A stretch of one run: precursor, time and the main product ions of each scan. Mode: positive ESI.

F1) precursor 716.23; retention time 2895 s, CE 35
{697.32 : 26, 680.25 : 13, 666.59 : 59, 665.76 : 14, 650.86 : 11, 518.85 : 45, 502.92 : 31, 444.84 : 650, 429.10 : 1000, 371.04 : 574, 358.51 : 44, 355.13 : 481, 341.12 : 548, 325.02 : 106, 298.60 : 14, 297.07 : 127, 284.93 : 35, 281.11 : 251, 269.07 : 14, 267.08 : 248, 251.07 : 77, 249.12 : 19, 223.09 : 103, 207.18 : 69}

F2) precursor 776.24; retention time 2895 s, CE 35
{760.44 : 117, 759.45 : 116, 758.58 : 270, 757.35 : 220, 756.31 : 47, 753.67 : 51, 740.60 : 1000, 739.97 : 362, 730.13 : 39, 729.40 : 93, 726.92 : 85, 702.05 : 51, 688.22 : 84, 645.63 : 122, 625.99 : 39, 591.29 : 155, 563.13 : 41, 554.00 : 101, 524.21 : 41, 518.95 : 191, 502.91 : 900, 479.21 : 56, 444.85 : 472, 429.08 : 604, 415.00 : 83, 388.96 : 52, 371.03 : 612, 355.09 : 331, 341.14 : 411, 325.02 : 132, 296.96 : 217, 281.08 : 935, 267.15 : 219, 265.09 : 92, 250.98 : 72, 249.09 : 58}

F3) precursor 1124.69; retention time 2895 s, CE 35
{1107.69 : 20, 1106.68 : 315, 1105.64 : 79, 1096.69 : 42, 1095.65 : 17, 1067.59 : 61, 1066.68 : 1000, 1065.83 : 467, 1062.70 : 14, 1038.74 : 37, 1037.71 : 15, 995.66 : 85, 994.67 : 32, 949.61 : 13, 899.62 : 11, 898.60 : 15, 864.62 : 15}

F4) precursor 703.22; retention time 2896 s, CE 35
{684.24 : 59, 667.66 : 257, 666.72 : 798, 665.85 : 116, 651.54 : 35, 650.49 : 50, 519.81 : 31, 518.62 : 52, 503.38 : 33, 462.38 : 81, 446.06 : 381, 444.99 : 900, 429.96 : 464, 428.95 : 1000, 415.04 : 34, 372.00 : 208, 370.94 : 576, 356.06 : 113, 355.08 : 375, 342.12 : 153, 340.91 : 301, 325.01 : 47, 315.00 : 65, 314.22 : 49, 298.09 : 61, 297.00 : 139, 282.15 : 72, 281.12 : 268, 268.05 : 57, 267.10 : 260, 265.25 : 27, 251.24 : 31, 249.04 : 27, 224.26 : 27, 223.15 : 239, 207.19 : 153}

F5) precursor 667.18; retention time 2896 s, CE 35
{666.79 : 69, 652.19 : 97, 651.30 : 205, 650.46 : 288, 649.50 : 775, 648.42 : 817, 639.43 : 128, 635.59 : 125, 631.16 : 212, 630.42 : 127, 625.42 : 79, 623.32 : 82, 621.36 : 144, 620.37 : 191, 610.13 : 174, 609.01 : 90, 603.11 : 117, 592.32 : 78, 575.58 : 82, 574.14 : 324, 553.52 : 93, 533.32 : 89, 518.30 : 93, 517.30 : 101, 501.34 : 80, 500.35 : 97, 499.22 : 121, 488.27 : 72, 444.20 : 71, 443.14 : 79, 429.05 : 1000, 355.09 : 112, 341.12 : 328, 324.49 : 139, 311.38 : 74, 267.03 : 134}

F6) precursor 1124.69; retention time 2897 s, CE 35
{1107.74 : 22, 1106.67 : 299, 1105.66 : 84, 1096.59 : 43, 1095.68 : 16, 1067.61 : 79, 1066.68 : 1000, 1065.83 : 605, 1062.71 : 16, 1038.63 : 48, 1037.67 : 17, 995.65 : 79, 994.56 : 34, 899.71 : 16, 864.60 : 19, 863.44 : 12}

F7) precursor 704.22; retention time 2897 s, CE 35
{688.54 : 89, 686.54 : 413, 685.61 : 719, 672.46 : 142, 671.42 : 115, 668.48 : 566, 667.45 : 229, 662.66 : 88, 660.59 : 119, 658.38 : 109, 645.71 : 94, 643.36 : 115, 556.22 : 88, 553.36 : 89, 504.39 : 114, 446.87 : 605, 445.91 : 194, 444.91 : 305, 431.97 : 115, 430.98 : 1000, 430.31 : 356, 428.97 : 210, 372.97 : 250, 371.90 : 247, 370.82 : 394, 357.05 : 191, 354.98 : 144, 343.14 : 302, 341.06 : 154, 325.04 : 111, 316.42 : 107, 297.19 : 177, 282.90 : 123, 281.13 : 155, 268.12 : 107, 223.14 : 201}

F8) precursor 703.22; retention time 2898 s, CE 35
{686.47 : 295, 685.39 : 753, 684.54 : 1000, 670.72 : 195, 667.66 : 660, 667.02 : 264, 665.94 : 263, 664.70 : 138, 657.34 : 279, 651.54 : 134, 643.37 : 187, 607.70 : 136, 590.37 : 142, 555.53 : 176, 503.34 : 206, 445.89 : 954, 444.93 : 710, 430.08 : 863, 428.92 : 582, 397.12 : 149, 372.09 : 658, 371.00 : 243, 356.11 : 282, 354.96 : 278, 342.09 : 340, 341.03 : 291, 326.35 : 211, 314.74 : 143, 309.13 : 177, 282.14 : 139, 281.22 : 285, 267.13 : 163, 249.06 : 170, 223.37 : 262, 221.09 : 217, 207.31 : 171}

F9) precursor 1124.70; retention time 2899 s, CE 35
{1107.76 : 22, 1106.67 : 282, 1105.63 : 101, 1096.70 : 37, 1095.69 : 20, 1067.73 : 91, 1066.64 : 1000, 1065.63 : 506, 1062.67 : 18, 1038.69 : 30, 1037.59 : 19, 995.57 : 65, 994.64 : 56, 949.69 : 17, 899.46 : 19, 898.34 : 19, 864.59 : 26}

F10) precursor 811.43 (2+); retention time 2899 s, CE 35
{1223.58 : 29, 1222.61 : 55, 1221.52 : 75, 1166.60 : 43, 1165.55 : 111, 1164.54 : 181, 1067.42 : 18, 1066.58 : 45, 1065.54 : 72, 995.48 : 21, 994.41 : 43, 802.08 : 75, 794.46 : 24, 793.62 : 81, 792.65 : 14, 789.07 : 63, 788.09 : 181, 780.11 : 32, 737.50 : 193, 736.57 : 1000, 728.31 : 42, 727.47 : 25, 723.62 : 21, 722.99 : 51, 722.35 : 54, 682.30 : 14, 681.02 : 103, 680.12 : 465, 671.29 : 16, 666.81 : 27, 666.10 : 126, 555.51 : 15, 538.21 : 15, 456.17 : 13, 421.34 : 18, 308.13 : 31}

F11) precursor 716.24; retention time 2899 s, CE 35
{697.49 : 22, 666.53 : 73, 518.73 : 57, 502.98 : 39, 444.92 : 626, 428.93 : 1000, 370.95 : 517, 358.60 : 33, 355.16 : 416, 341.02 : 461, 325.15 : 108, 298.83 : 17, 296.96 : 135, 284.96 : 18, 281.10 : 260, 268.95 : 20, 267.09 : 225, 251.02 : 79, 249.05 : 14, 223.16 : 89, 207.13 : 62}

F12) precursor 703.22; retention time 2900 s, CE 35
{702.86 : 260, 692.31 : 86, 686.35 : 143, 685.49 : 534, 684.67 : 1000, 672.71 : 149, 669.33 : 90, 667.89 : 340, 667.16 : 827, 665.30 : 89, 656.86 : 131, 652.99 : 191, 644.57 : 92, 643.30 : 222, 634.97 : 160, 504.06 : 82, 451.04 : 83, 445.94 : 682, 444.99 : 509, 435.65 : 90, 430.04 : 940, 429.15 : 833, 407.42 : 87, 372.06 : 466, 370.83 : 243, 365.64 : 81, 356.04 : 311, 355.20 : 293, 342.14 : 235, 341.04 : 234, 324.82 : 91, 314.77 : 115, 297.04 : 142, 281.14 : 81, 268.02 : 82, 267.02 : 195}

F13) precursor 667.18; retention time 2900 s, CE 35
{654.32 : 78, 652.04 : 72, 650.97 : 267, 650.21 : 205, 649.41 : 647, 648.50 : 773, 639.54 : 141, 635.25 : 76, 631.23 : 277, 629.47 : 79, 623.62 : 77, 621.41 : 140, 620.45 : 232, 616.98 : 145, 610.20 : 159, 609.32 : 108, 578.82 : 76, 575.57 : 94, 574.47 : 161, 558.54 : 120, 553.60 : 121, 521.24 : 103, 518.91 : 83, 518.04 : 159, 517.33 : 68, 501.27 : 71, 500.56 : 79, 469.34 : 67, 444.65 : 141, 429.01 : 1000, 426.91 : 102, 399.63 : 67, 358.50 : 78, 354.95 : 205, 341.11 : 495, 311.33 : 201}

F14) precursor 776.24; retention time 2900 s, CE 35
{759.37 : 99, 758.48 : 173, 757.25 : 362, 754.26 : 64, 748.50 : 58, 740.74 : 632, 740.12 : 657, 739.40 : 172, 731.31 : 80, 726.84 : 70, 723.05 : 74, 711.14 : 57, 702.38 : 334, 701.60 : 73, 693.67 : 141, 692.89 : 69, 645.70 : 203, 591.39 : 116, 536.07 : 60, 518.76 : 200, 502.94 : 828, 444.86 : 400, 429.07 : 589, 415.05 : 117, 370.99 : 428, 358.36 : 61, 355.10 : 335, 341.04 : 315, 325.01 : 195, 298.99 : 88, 298.37 : 71, 296.96 : 167, 281.04 : 1000, 267.03 : 254, 264.99 : 96, 251.04 : 143}

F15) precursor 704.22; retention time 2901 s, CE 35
{689.46 : 111, 688.34 : 268, 687.43 : 173, 686.37 : 893, 685.64 : 925, 668.61 : 736, 667.83 : 556, 657.47 : 158, 644.44 : 203, 630.93 : 114, 564.50 : 149, 555.50 : 117, 503.14 : 147, 446.87 : 1000, 445.97 : 283, 444.85 : 278, 435.19 : 209, 430.99 : 895, 429.97 : 494, 428.89 : 437, 373.05 : 424, 372.05 : 358, 370.93 : 303, 356.96 : 360, 356.11 : 251, 355.11 : 605, 343.15 : 196, 342.06 : 208, 341.21 : 185, 297.03 : 259, 268.97 : 180, 268.12 : 151, 251.11 : 115, 225.07 : 131, 222.94 : 280, 207.17 : 205}

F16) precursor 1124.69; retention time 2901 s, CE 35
{1107.76 : 15, 1106.68 : 250, 1105.69 : 149, 1096.60 : 36, 1095.71 : 22, 1067.73 : 63, 1066.63 : 1000, 1065.58 : 597, 1062.81 : 17, 1038.63 : 33, 1037.73 : 24, 995.69 : 72, 994.68 : 50, 949.66 : 15, 948.60 : 13, 899.58 : 13, 898.53 : 11, 864.57 : 16, 863.45 : 17}

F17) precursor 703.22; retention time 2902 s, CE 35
{686.35 : 464, 685.35 : 1000, 684.31 : 481, 667.85 : 449, 667.24 : 450, 666.63 : 92, 659.51 : 85, 657.13 : 317, 644.55 : 85, 634.93 : 101, 614.51 : 131, 537.66 : 157, 518.90 : 97, 460.64 : 86, 449.68 : 142, 446.03 : 665, 444.92 : 326, 429.99 : 579, 428.90 : 488, 421.16 : 132, 416.94 : 83, 371.94 : 576, 371.10 : 591, 356.15 : 202, 355.15 : 160, 342.09 : 321, 340.90 : 266, 326.13 : 87, 314.34 : 109, 310.42 : 95, 296.95 : 121, 282.17 : 118, 281.10 : 316, 268.14 : 205, 267.04 : 236, 223.21 : 176}

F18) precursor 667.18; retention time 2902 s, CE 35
{652.09 : 56, 651.11 : 197, 650.30 : 215, 649.52 : 442, 648.59 : 873, 639.39 : 55, 638.53 : 91, 634.48 : 73, 631.18 : 328, 621.38 : 277, 620.33 : 261, 609.71 : 134, 608.57 : 75, 606.44 : 59, 599.23 : 69, 580.10 : 103, 575.35 : 135, 574.37 : 185, 565.93 : 62, 554.17 : 110, 517.94 : 127, 502.34 : 75, 501.37 : 169, 499.27 : 153, 445.12 : 121, 444.21 : 140, 443.34 : 81, 436.45 : 64, 429.08 : 1000, 427.19 : 59, 369.97 : 58, 355.21 : 80, 340.95 : 311, 325.39 : 57, 324.38 : 78, 311.25 : 111}

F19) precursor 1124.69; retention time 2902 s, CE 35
{1107.81 : 19, 1106.69 : 295, 1105.78 : 69, 1096.73 : 45, 1067.68 : 90, 1066.66 : 1000, 1065.74 : 385, 1062.79 : 22, 1038.73 : 35, 1037.58 : 13, 995.70 : 74, 994.67 : 30, 899.60 : 20, 898.69 : 10, 864.53 : 20, 863.47 : 11}

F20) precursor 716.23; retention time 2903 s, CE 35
{697.48 : 21, 666.60 : 68, 665.87 : 29, 518.82 : 37, 503.06 : 28, 463.16 : 23, 444.98 : 684, 429.02 : 1000, 381.50 : 11, 370.98 : 563, 358.50 : 62, 355.09 : 482, 341.05 : 500, 325.03 : 128, 314.40 : 17, 298.86 : 17, 296.98 : 130, 284.95 : 31, 281.15 : 256, 269.08 : 17, 267.06 : 245, 251.09 : 89, 249.08 : 11, 223.12 : 142, 221.19 : 10, 207.10 : 75}

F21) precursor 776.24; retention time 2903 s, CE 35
{776.44 : 82, 758.69 : 674, 757.38 : 376, 753.57 : 94, 748.38 : 99, 740.87 : 973, 740.24 : 848, 739.60 : 408, 729.93 : 152, 715.55 : 106, 711.50 : 75, 702.38 : 166, 687.88 : 77, 645.81 : 141, 631.43 : 136, 608.74 : 79, 602.32 : 106, 591.21 : 123, 579.13 : 97, 573.25 : 118, 558.33 : 112, 553.58 : 99, 518.88 : 119, 502.87 : 788, 489.15 : 81, 444.76 : 460, 429.00 : 578, 370.99 : 672, 355.16 : 579, 341.05 : 372, 325.04 : 118, 297.15 : 233, 281.08 : 1000, 267.16 : 205, 265.34 : 139, 248.95 : 216}

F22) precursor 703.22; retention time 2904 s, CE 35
{693.40 : 95, 686.37 : 142, 685.56 : 566, 684.79 : 803, 667.59 : 578, 666.65 : 393, 665.27 : 161, 657.44 : 101, 642.42 : 144, 633.43 : 97, 594.60 : 100, 592.65 : 159, 589.50 : 167, 574.83 : 123, 538.00 : 98, 523.43 : 111, 503.47 : 161, 465.15 : 115, 446.04 : 787, 445.08 : 527, 444.41 : 135, 430.00 : 1000, 429.03 : 791, 412.55 : 101, 371.97 : 651, 371.03 : 261, 356.02 : 529, 355.08 : 364, 342.17 : 400, 341.03 : 209, 296.95 : 170, 282.33 : 158, 281.07 : 223, 267.12 : 240, 223.89 : 186, 223.09 : 157}

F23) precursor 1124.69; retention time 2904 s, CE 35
{1107.72 : 21, 1106.66 : 247, 1105.64 : 145, 1096.66 : 38, 1095.62 : 25, 1067.73 : 53, 1066.63 : 1000, 1065.63 : 649, 1062.75 : 14, 1038.65 : 34, 1037.61 : 21, 995.65 : 62, 994.80 : 63, 949.60 : 16, 899.54 : 15, 898.49 : 14, 864.52 : 15, 863.63 : 17}

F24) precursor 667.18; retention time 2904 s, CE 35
{658.16 : 74, 651.84 : 62, 651.06 : 227, 650.20 : 240, 649.30 : 985, 648.40 : 485, 639.44 : 80, 635.69 : 85, 634.80 : 58, 631.15 : 211, 630.51 : 109, 623.23 : 77, 622.12 : 58, 621.35 : 77, 620.17 : 256, 607.55 : 172, 606.34 : 69, 598.80 : 62, 575.00 : 112, 574.23 : 265, 573.19 : 125, 554.44 : 58, 551.22 : 55, 501.38 : 93, 464.55 : 56, 445.04 : 114, 442.43 : 66, 436.24 : 64, 429.03 : 1000, 426.28 : 86, 382.16 : 62, 355.08 : 210, 340.99 : 405, 324.81 : 156, 312.42 : 80, 311.41 : 108}

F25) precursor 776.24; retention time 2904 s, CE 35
{759.99 : 42, 759.25 : 124, 758.29 : 62, 757.54 : 192, 756.54 : 39, 753.43 : 28, 748.82 : 39, 747.83 : 29, 740.46 : 1000, 739.11 : 63, 737.59 : 55, 729.26 : 61, 702.08 : 129, 693.36 : 41, 632.30 : 57, 602.45 : 31, 591.38 : 50, 578.89 : 55, 562.94 : 42, 518.89 : 69, 502.89 : 603, 444.84 : 208, 429.12 : 403, 414.93 : 37, 388.66 : 90, 371.05 : 314, 358.53 : 31, 355.05 : 267, 341.14 : 215, 325.05 : 66, 296.93 : 87, 281.10 : 616, 267.01 : 177, 265.00 : 101, 251.17 : 47, 249.20 : 49}

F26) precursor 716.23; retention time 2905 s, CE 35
{698.26 : 21, 697.40 : 38, 680.21 : 17, 666.70 : 57, 665.84 : 19, 650.60 : 23, 518.76 : 43, 502.93 : 28, 462.91 : 22, 445.06 : 539, 444.44 : 66, 428.98 : 1000, 371.00 : 532, 358.80 : 35, 355.16 : 427, 340.98 : 458, 325.12 : 124, 298.66 : 10, 296.98 : 121, 285.00 : 34, 281.13 : 240, 269.04 : 15, 267.15 : 237, 251.11 : 83, 249.10 : 18, 223.14 : 119, 221.05 : 11, 207.14 : 76}

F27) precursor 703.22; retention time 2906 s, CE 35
{693.59 : 171, 686.38 : 135, 685.51 : 719, 684.69 : 867, 681.10 : 125, 678.56 : 113, 672.04 : 267, 667.65 : 736, 666.65 : 204, 657.14 : 115, 656.34 : 153, 646.00 : 134, 644.61 : 135, 643.51 : 230, 642.34 : 125, 504.34 : 166, 503.19 : 178, 465.35 : 120, 464.67 : 136, 445.94 : 993, 444.78 : 624, 430.05 : 1000, 429.01 : 855, 371.80 : 379, 370.88 : 637, 356.12 : 398, 355.01 : 221, 342.04 : 388, 341.03 : 143, 325.94 : 135, 297.08 : 149, 282.11 : 371, 267.19 : 127, 224.12 : 160, 223.05 : 140, 206.94 : 158}

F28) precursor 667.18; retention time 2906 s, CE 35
{657.99 : 102, 651.22 : 217, 650.28 : 247, 649.48 : 892, 648.61 : 1000, 638.39 : 109, 635.52 : 250, 634.51 : 90, 631.40 : 375, 630.32 : 156, 621.10 : 315, 620.17 : 253, 609.43 : 104, 608.67 : 134, 606.00 : 91, 575.65 : 96, 574.60 : 258, 566.96 : 119, 554.32 : 99, 553.34 : 109, 502.75 : 96, 501.29 : 132, 464.50 : 115, 455.94 : 115, 445.17 : 97, 444.19 : 393, 439.34 : 117, 429.02 : 947, 415.42 : 92, 355.12 : 112, 341.12 : 542, 326.76 : 109, 325.17 : 260, 324.47 : 128, 311.44 : 207, 296.00 : 111}

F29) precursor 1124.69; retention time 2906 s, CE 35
{1107.64 : 17, 1106.64 : 258, 1105.67 : 76, 1096.60 : 32, 1095.66 : 19, 1067.69 : 81, 1066.64 : 1000, 1065.67 : 384, 1062.72 : 12, 1038.69 : 36, 1037.70 : 13, 995.66 : 70, 994.78 : 33, 949.63 : 11, 899.61 : 14, 864.57 : 22, 863.27 : 14}

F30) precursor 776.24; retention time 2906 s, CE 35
{766.90 : 33, 759.05 : 51, 757.80 : 86, 741.29 : 23, 740.48 : 1000, 739.69 : 156, 726.68 : 38, 702.00 : 106, 695.13 : 33, 690.16 : 20, 645.23 : 51, 631.55 : 33, 591.32 : 48, 578.56 : 35, 553.44 : 69, 518.70 : 97, 503.00 : 775, 445.03 : 223, 429.05 : 565, 415.00 : 40, 399.35 : 28, 388.55 : 49, 371.02 : 356, 358.57 : 23, 355.07 : 364, 342.10 : 21, 341.03 : 264, 327.14 : 36, 325.00 : 69, 296.98 : 71, 281.15 : 858, 267.15 : 172, 265.10 : 84, 251.08 : 42, 249.08 : 103, 223.08 : 29}

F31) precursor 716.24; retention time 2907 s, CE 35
{698.44 : 11, 697.38 : 31, 666.50 : 46, 518.97 : 39, 502.84 : 40, 462.47 : 14, 444.97 : 624, 429.00 : 1000, 415.13 : 16, 371.01 : 532, 358.80 : 23, 358.10 : 12, 355.02 : 424, 341.01 : 565, 339.20 : 16, 324.97 : 126, 314.49 : 21, 298.72 : 11, 296.98 : 100, 284.88 : 18, 281.10 : 245, 269.13 : 23, 267.13 : 214, 251.04 : 105, 249.05 : 11, 222.97 : 111, 207.16 : 58}

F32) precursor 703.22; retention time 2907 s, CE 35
{685.47 : 369, 684.60 : 262, 667.63 : 693, 666.48 : 768, 665.10 : 89, 657.30 : 68, 653.76 : 49, 651.71 : 88, 650.29 : 49, 645.45 : 47, 621.72 : 73, 614.47 : 62, 518.56 : 64, 474.49 : 69, 445.96 : 649, 444.92 : 792, 429.90 : 843, 428.94 : 1000, 372.09 : 386, 370.94 : 646, 356.18 : 176, 355.15 : 501, 341.97 : 285, 341.01 : 404, 314.68 : 177, 297.86 : 53, 296.89 : 267, 282.17 : 66, 281.17 : 214, 267.04 : 151, 265.27 : 55, 251.00 : 65, 249.00 : 83, 224.17 : 85, 223.18 : 245, 207.19 : 100}

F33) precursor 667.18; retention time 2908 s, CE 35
{667.49 : 95, 658.57 : 73, 652.12 : 83, 651.10 : 248, 650.02 : 260, 649.26 : 725, 648.49 : 644, 643.79 : 80, 638.32 : 85, 635.31 : 108, 631.18 : 306, 629.91 : 137, 621.32 : 95, 620.43 : 136, 617.25 : 75, 615.54 : 77, 610.45 : 121, 609.47 : 225, 574.34 : 310, 573.51 : 100, 553.32 : 85, 536.06 : 90, 518.04 : 312, 510.13 : 73, 500.50 : 172, 470.42 : 86, 455.28 : 79, 443.24 : 98, 429.03 : 1000, 358.62 : 87, 355.14 : 265, 341.11 : 589, 338.50 : 70, 326.89 : 107, 325.19 : 211, 311.29 : 170}

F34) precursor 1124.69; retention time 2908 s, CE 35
{1107.63 : 17, 1106.67 : 230, 1105.80 : 151, 1096.73 : 44, 1095.60 : 15, 1067.65 : 81, 1066.62 : 1000, 1065.63 : 532, 1062.75 : 12, 1038.64 : 42, 1037.72 : 18, 995.61 : 73, 994.58 : 48, 949.49 : 12, 899.54 : 14, 898.63 : 12, 864.56 : 21, 863.54 : 20}

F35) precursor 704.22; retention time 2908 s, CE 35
{687.37 : 145, 686.44 : 771, 685.51 : 750, 675.51 : 170, 668.61 : 780, 667.78 : 184, 661.78 : 106, 652.88 : 156, 618.36 : 107, 554.07 : 126, 549.51 : 111, 520.86 : 117, 520.15 : 166, 463.35 : 152, 448.82 : 95, 447.07 : 566, 446.19 : 375, 444.99 : 405, 431.09 : 1000, 429.98 : 240, 429.07 : 383, 373.06 : 534, 372.01 : 180, 371.11 : 258, 357.11 : 284, 355.23 : 242, 343.22 : 270, 342.34 : 117, 341.04 : 134, 299.16 : 109, 297.10 : 176, 283.01 : 120, 268.87 : 116, 267.07 : 227, 223.16 : 143, 209.11 : 136}

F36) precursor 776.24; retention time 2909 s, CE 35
{759.36 : 155, 758.52 : 217, 757.42 : 203, 744.48 : 91, 740.69 : 1000, 739.73 : 393, 731.24 : 63, 729.10 : 62, 716.51 : 69, 715.79 : 46, 705.24 : 42, 701.76 : 160, 688.64 : 47, 659.52 : 67, 591.29 : 96, 553.48 : 40, 518.77 : 137, 502.80 : 967, 463.45 : 42, 445.02 : 332, 428.97 : 619, 388.61 : 42, 371.03 : 354, 358.46 : 52, 355.14 : 455, 341.11 : 321, 327.15 : 70, 325.01 : 131, 298.80 : 46, 296.92 : 161, 284.95 : 48, 281.16 : 933, 267.14 : 172, 265.07 : 61, 251.06 : 90, 249.09 : 108}

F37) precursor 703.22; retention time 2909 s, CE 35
{702.97 : 136, 686.31 : 171, 685.45 : 648, 684.45 : 538, 671.47 : 163, 668.16 : 105, 667.41 : 1000, 666.03 : 171, 659.79 : 164, 656.37 : 93, 651.03 : 99, 646.55 : 107, 617.46 : 142, 519.13 : 122, 518.24 : 109, 475.76 : 125, 445.84 : 757, 444.94 : 656, 430.01 : 759, 429.02 : 641, 415.09 : 157, 399.04 : 88, 372.14 : 344, 371.21 : 521, 356.06 : 630, 355.04 : 503, 342.09 : 606, 341.07 : 203, 315.23 : 106, 298.15 : 124, 296.98 : 391, 282.24 : 222, 281.09 : 281, 268.14 : 103, 267.32 : 224, 207.33 : 105}

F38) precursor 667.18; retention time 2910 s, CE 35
{652.06 : 94, 651.27 : 239, 650.39 : 560, 649.41 : 711, 648.43 : 1000, 638.46 : 154, 634.65 : 88, 631.24 : 380, 630.35 : 92, 624.55 : 96, 622.94 : 96, 621.25 : 103, 620.10 : 192, 610.24 : 111, 609.24 : 113, 574.59 : 138, 573.86 : 134, 554.54 : 146, 553.55 : 209, 519.14 : 178, 518.22 : 174, 517.27 : 198, 501.53 : 123, 500.40 : 139, 485.24 : 233, 445.29 : 126, 444.43 : 202, 443.22 : 122, 429.07 : 802, 385.58 : 96, 354.95 : 196, 341.07 : 680, 339.47 : 88, 325.25 : 246, 324.46 : 93, 311.19 : 160}

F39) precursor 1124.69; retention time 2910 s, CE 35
{1107.71 : 18, 1106.70 : 287, 1105.67 : 69, 1096.78 : 40, 1095.94 : 20, 1067.71 : 84, 1066.68 : 1000, 1065.83 : 485, 1062.71 : 19, 1038.63 : 28, 1037.73 : 20, 995.67 : 78, 994.70 : 32, 949.63 : 17, 899.48 : 13, 898.61 : 10, 864.54 : 23, 863.50 : 12}

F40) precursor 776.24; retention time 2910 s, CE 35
{759.19 : 75, 758.42 : 198, 757.34 : 199, 740.54 : 970, 739.40 : 100, 738.19 : 38, 726.89 : 65, 701.94 : 111, 646.05 : 47, 645.44 : 63, 643.52 : 50, 602.28 : 62, 591.28 : 105, 558.44 : 39, 554.32 : 46, 535.43 : 40, 518.85 : 210, 502.90 : 682, 445.08 : 248, 429.13 : 575, 425.06 : 38, 415.09 : 47, 388.88 : 86, 370.92 : 573, 355.07 : 288, 341.03 : 210, 327.27 : 53, 325.09 : 129, 309.28 : 49, 298.87 : 56, 296.95 : 130, 281.13 : 1000, 267.10 : 221, 265.07 : 65, 250.92 : 95, 248.92 : 108}

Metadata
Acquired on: LTQ-FT (Thermo Fisher Scientific)
This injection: blank injection
Data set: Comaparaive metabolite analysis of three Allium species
